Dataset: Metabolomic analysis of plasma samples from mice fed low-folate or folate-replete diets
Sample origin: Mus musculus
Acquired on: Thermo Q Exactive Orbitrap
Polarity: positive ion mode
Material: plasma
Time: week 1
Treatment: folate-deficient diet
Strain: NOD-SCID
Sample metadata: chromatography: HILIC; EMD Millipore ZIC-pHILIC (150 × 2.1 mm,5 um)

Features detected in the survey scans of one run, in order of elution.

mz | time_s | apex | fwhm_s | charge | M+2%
137.096 | 210 | 9.4e4 | 64 | - | -
233.092 | 211 | 4.4e5 | 19 | 1 | -
127.039 | 211 | 4.3e5 | 18 | - | -
98.071 | 211 | 3.0e5 | 5 | - | -
103.087 | 211 | 2.2e5 | 8 | - | -
211.144 | 211 | 1.6e5 | 27 | - | -
101.071 | 211 | 1.4e5 | 26 | - | -
155.064 | 211 | 1.0e5 | 15 | - | -
277.199 | 211 | 1.0e5 | 58 | - | -
114.066 | 211 | 7.9e4 | 11 | - | -
289.248 | 211 | 7.8e4 | 6 | - | -
286.103 | 212 | 5.8e5 | 18 | 1 | -
85.076 | 212 | 4.7e5 | 11 | - | -
112.051 | 212 | 4.2e5 | 19 | - | -
876.797 | 212 | 1.4e5 | 24 | - | -
308.085 | 212 | 1.1e5 | 17 | - | -
156.063 | 212 | 1.0e5 | 11 | - | -
830.085 | 212 | 9.5e4 | 10 | - | -
186.113 | 212 | 8.6e4 | 14 | - | -
138.055 | 212 | 8.2e4 | 10 | - | -
872.768 | 212 | 8.0e4 | 26 | - | -
331.150 | 212 | 7.1e4 | 7 | - | -
141.004 | 214 | 3.7e5 | 15 | - | -
114.128 | 214 | 2.5e5 | 18 | - | -
219.138 | 214 | 1.4e5 | 43 | - | -
212.011 | 214 | 1.4e5 | 32 | - | -
322.848 | 214 | 1.2e5 | 12 | - | -
434.334 | 214 | 1.2e5 | 96 | - | -
860.544 | 214 | 1.1e5 | 51 | - | -
183.102 | 214 | 1.0e5 | 38 | - | -
209.129 | 214 | 8.8e4 | 7 | - | -
160.133 | 215 | 4.9e5 | 19 | - | -
84.508 | 215 | 4.7e5 | 21 | - | -
621.063 | 215 | 3.6e5 | 6 | - | -
204.123 | 215 | 1.7e5 | 38 | - | -
190.098 | 215 | 1.2e5 | 18 | - | -
569.343 | 215 | 1.1e5 | 14 | - | -
838.558 | 215 | 1.0e5 | 75 | - | -
107.090 | 215 | 9.9e4 | 11 | - | -
889.576 | 215 | 9.5e4 | 52 | - | -
